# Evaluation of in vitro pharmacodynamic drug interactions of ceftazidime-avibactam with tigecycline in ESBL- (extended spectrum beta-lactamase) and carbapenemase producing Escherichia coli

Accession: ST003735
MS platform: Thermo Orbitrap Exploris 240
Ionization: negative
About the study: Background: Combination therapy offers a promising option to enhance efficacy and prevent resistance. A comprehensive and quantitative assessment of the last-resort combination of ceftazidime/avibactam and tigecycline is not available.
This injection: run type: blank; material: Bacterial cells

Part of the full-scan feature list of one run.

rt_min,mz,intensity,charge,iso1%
0.03,90.0099,7.7e5,-,-
0.07,61.0182,1.8e6,-,-
0.10,114.9365,1.1e6,-,-
0.10,68.0143,8.2e5,-,-
0.10,197.0835,9.9e4,-,-
0.11,121.0297,1.1e5,-,-
0.11,122.0250,5.8e4,-,-
0.13,219.9691,5.7e4,-,-
0.15,136.8634,4.5e5,-,-
0.18,136.8633,4.9e5,-,-
0.18,345.7702,6.0e4,-,-
0.19,262.8888,5.8e4,-,-
0.20,165.9066,7.9e4,-,-
0.20,154.0624,5.9e4,-,-
0.21,304.9793,6.4e4,-,-
0.21,135.0314,5.6e4,-,-
0.22,61.9884,1.6e6,-,-
0.23,182.9217,9.2e4,-,-
0.23,165.9066,7.2e4,-,-
0.24,91.0302,1.7e6,-,-
0.24,145.0521,1.1e6,-,-
0.24,107.0364,9.8e5,-,-
0.24,107.0445,9.1e5,-,-
0.24,68.0143,8.8e5,-,-
0.24,147.0678,4.3e5,-,-
0.24,104.0256,2.9e5,-,-
0.24,144.0569,2.7e5,-,-
0.24,106.0392,1.1e5,-,-
0.26,136.8634,5.2e5,-,-
0.28,114.9364,1.2e6,-,-
0.28,90.0098,5.1e5,-,-
0.29,165.9066,5.6e4,-,-
0.30,61.9884,1.5e6,-,-
0.30,142.9754,5.5e4,-,-
0.32,90.0098,5.2e5,-,-
0.32,66.0098,4.6e5,-,-
0.33,121.0296,1.4e5,-,-
0.33,182.9217,1.2e5,-,-
0.35,61.9884,1.6e6,-,-
0.37,61.0182,1.9e6,-,-
